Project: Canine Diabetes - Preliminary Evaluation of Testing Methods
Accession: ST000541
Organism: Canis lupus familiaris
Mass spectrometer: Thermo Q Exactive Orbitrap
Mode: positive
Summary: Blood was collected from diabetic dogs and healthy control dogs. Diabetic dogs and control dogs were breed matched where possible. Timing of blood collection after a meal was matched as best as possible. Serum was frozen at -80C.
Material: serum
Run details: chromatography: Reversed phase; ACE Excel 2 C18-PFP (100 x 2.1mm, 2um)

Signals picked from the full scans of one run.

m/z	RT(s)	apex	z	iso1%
104.1068	825	9.2e5	1	6
308.6546	825	2.8e5	1	32
312.1507	825	2.3e5	2	27
125.5293	825	1.8e5	-	-
89.0080	826	4.1e5	-	-
111.0530	826	1.8e5	-	-
482.3596	827	7.8e5	1	29
89.0080	827	5.0e5	-	-
279.1009	827	3.2e5	1	25
81.5204	827	1.4e6	-	-
89.5065	827	1.3e6	-	-
111.5187	827	6.1e5	-	-
91.0084	827	3.3e5	-	-
92.5031	828	2.5e5	-	-
89.0081	829	5.9e5	-	-
303.2309	829	2.2e5	1	23
89.5066	829	1.3e6	-	-
572.3695	829	2.5e5	-	-
204.1378	830	6.4e5	1	15
111.0531	830	1.8e5	-	-
480.3434	830	3.4e5	-	-
140.0679	830	6.0e5	-	-
119.0254	830	1.9e5	-	-
89.0081	830	6.2e5	-	-
548.3698	831	2.3e5	1	30
223.9877	831	4.0e5	-	-
464.3126	832	1.4e6	1	27
89.0081	833	6.1e5	-	-
445.2549	833	3.1e5	1	23
91.0084	833	2.9e5	-	-
506.3230	833	2.2e5	1	39
538.3854	833	2.2e5	-	-
89.5066	833	1.4e6	-	-
411.0925	834	3.8e5	1	32
389.1106	834	3.4e5	1	34
209.1530	834	5.7e5	-	-
89.5066	835	1.3e6	-	-
89.0081	835	5.7e5	-	-
92.5031	836	2.5e5	-	-
89.5066	836	1.3e6	-	-
468.3071	837	3.4e5	1	27
508.3750	837	1.3e6	1	27
91.0084	837	3.0e5	-	-
92.5031	837	2.5e5	-	-
89.0081	839	6.2e5	-	-
302.6478	840	3.8e5	-	-
98.0135	841	1.2e6	-	-
130.5215	841	8.3e5	-	-
91.0081	841	2.6e5	-	-
110.9886	841	2.6e5	-	-
91.0082	842	3.1e5	-	-
81.5204	842	1.3e6	-	-
89.0081	842	6.5e5	-	-
89.5066	842	1.2e6	-	-
89.5066	843	1.2e6	-	-
89.5066	844	1.3e6	-	-
156.9903	844	3.8e5	-	-
304.1534	844	5.2e5	-	-
305.1511	844	2.1e5	2	42
324.6667	845	3.9e5	2	38
303.1530	845	2.6e5	2	30
295.1671	845	2.0e5	2	32
325.6646	845	1.9e5	2	42
91.0084	845	3.1e5	-	-
532.3363	845	3.5e5	1	30
70.9910	845	1.8e5	-	-
91.0082	846	2.8e5	-	-
366.3204	847	3.7e5	1	19
111.0528	847	2.1e5	-	-
81.5204	847	1.1e6	-	-
94.0451	847	3.6e5	-	-
371.2757	847	2.2e5	1	21
249.1841	847	9.3e5	1	20
422.3251	847	2.2e5	1	29
283.2623	847	2.0e5	1	20
89.5066	847	1.3e6	-	-
111.0507	848	2.9e5	-	-
89.5066	848	1.3e6	-	-
91.0082	848	3.3e5	-	-
233.1893	848	2.3e5	1	23
89.0081	849	7.2e5	-	-
363.2187	849	3.6e5	1	24
92.5031	850	2.9e5	-	-
110.9893	850	2.7e5	-	-
89.0081	850	6.5e5	1	14
277.1790	851	1.2e6	1	19
327.2495	851	4.0e5	1	17
181.9878	851	3.9e5	-	-
322.2366	851	3.4e5	1	20
305.2676	851	2.8e5	1	23
161.0956	851	2.0e5	-	-
322.2941	851	4.8e5	1	18
203.1061	851	3.9e5	1	17
372.3097	852	4.2e5	-	-
91.0083	852	3.2e5	-	-
284.9099	852	2.3e5	-	-
228.2679	852	2.5e5	-	-
89.5066	853	1.4e6	-	-
213.1842	853	2.0e5	-	-
536.3699	853	3.9e5	1	33
70.9910	853	1.8e5	-	-
89.5066	854	1.2e6	-	-
89.0081	854	6.6e5	-	-
283.2623	855	2.1e5	1	26
81.5204	855	1.0e6	-	-
91.0079	856	3.2e5	-	-
297.2416	856	2.2e5	1	19
351.2821	856	6.2e5	-	-
482.3230	856	7.8e5	1	28
89.0081	856	6.7e5	-	-
111.0377	856	6.0e5	-	-
92.5031	856	3.1e5	-	-
218.1533	857	1.4e6	1	16
81.5203	857	1.0e6	-	-
110.9889	857	2.9e5	-	-
111.0535	857	1.9e5	-	-
358.2763	857	1.8e5	1	22
233.1893	857	1.4e6	1	16
398.3253	857	4.0e5	1	27
251.1997	857	5.9e5	1	18
261.2416	857	2.3e5	1	14
283.2235	857	2.5e5	1	20
139.0750	857	1.8e5	-	-
219.1736	857	5.9e5	1	16
269.2467	859	2.6e5	-	-
351.7837	859	2.6e5	-	-
342.2768	859	7.9e5	-	-
91.0084	859	3.4e5	-	-
89.5066	860	1.2e6	-	-
81.5204	860	9.7e5	-	-
113.5179	860	4.2e5	-	-
283.2623	860	4.3e5	1	20
379.2419	860	2.9e5	-	-
343.2831	860	1.9e5	-	-
81.5204	860	8.9e5	-	-
342.7785	861	3.5e5	-	-
458.3463	862	1.9e5	-	-
89.5066	862	1.1e6	-	-
92.5031	862	3.1e5	-	-
109.0225	863	6.5e5	-	-
701.5574	863	9.5e5	-	-
70.9910	863	1.8e5	-	-
89.0081	864	5.8e5	-	-
110.9902	864	2.7e5	-	-
328.3198	864	2.0e5	1	25
414.3201	865	2.5e5	1	24
89.5065	866	9.6e5	-	-
89.0080	866	5.2e5	-	-
312.1595	866	5.8e5	-	-
302.1752	866	3.3e5	2	34
309.6635	866	2.6e5	-	-
210.1273	867	5.9e5	1	18
283.2624	867	5.4e5	1	19
546.3517	867	1.1e6	1	30
310.1617	867	4.6e5	2	31
702.5613	867	4.3e5	-	-
398.3252	867	3.8e5	-	-
184.0731	867	2.2e5	-	-
111.0380	867	6.3e5	-	-
312.6609	867	2.3e5	-	-
81.5204	868	6.3e5	-	-
89.0081	868	5.5e5	-	-
70.9909	868	1.7e5	-	-
504.3048	868	2.1e5	1	29
310.6500	868	5.5e5	-	-
703.5699	868	2.5e5	-	-
311.6488	868	1.9e5	-	-
290.1378	869	3.0e5	2	25
91.0083	869	3.3e5	-	-
370.2940	869	3.0e5	1	25
375.2494	870	2.1e5	1	21
110.9907	870	2.3e5	-	-
89.0080	870	5.4e5	-	-
81.5203	871	6.6e5	-	-
89.5066	871	9.7e5	-	-
89.0080	871	5.7e5	-	-
277.1790	872	8.3e5	1	19
262.1429	872	3.6e5	1	19
365.1345	872	5.0e5	1	22
91.0083	872	3.3e5	-	-
419.7470	873	2.0e5	2	65
92.5031	873	2.9e5	-	-
221.1529	873	1.9e5	-	-
89.0081	874	5.4e5	-	-
508.3397	874	1.9e5	1	28
283.2623	875	4.1e5	-	-
163.0749	875	5.2e5	1	12
91.0082	875	2.8e5	-	-
804.5502	875	1.9e5	1	50
360.1793	875	1.8e5	1	21
339.1563	875	2.0e5	1	21
343.1529	875	2.7e5	1	26
89.5065	876	7.2e5	-	-
91.0084	876	2.5e5	-	-
111.0531	876	1.8e5	-	-
111.0385	876	8.7e5	-	-
84.0574	877	1.8e5	-	-
302.1750	877	6.6e5	1	12
527.3785	877	9.1e5	-	-
553.8283	877	4.7e5	2	51
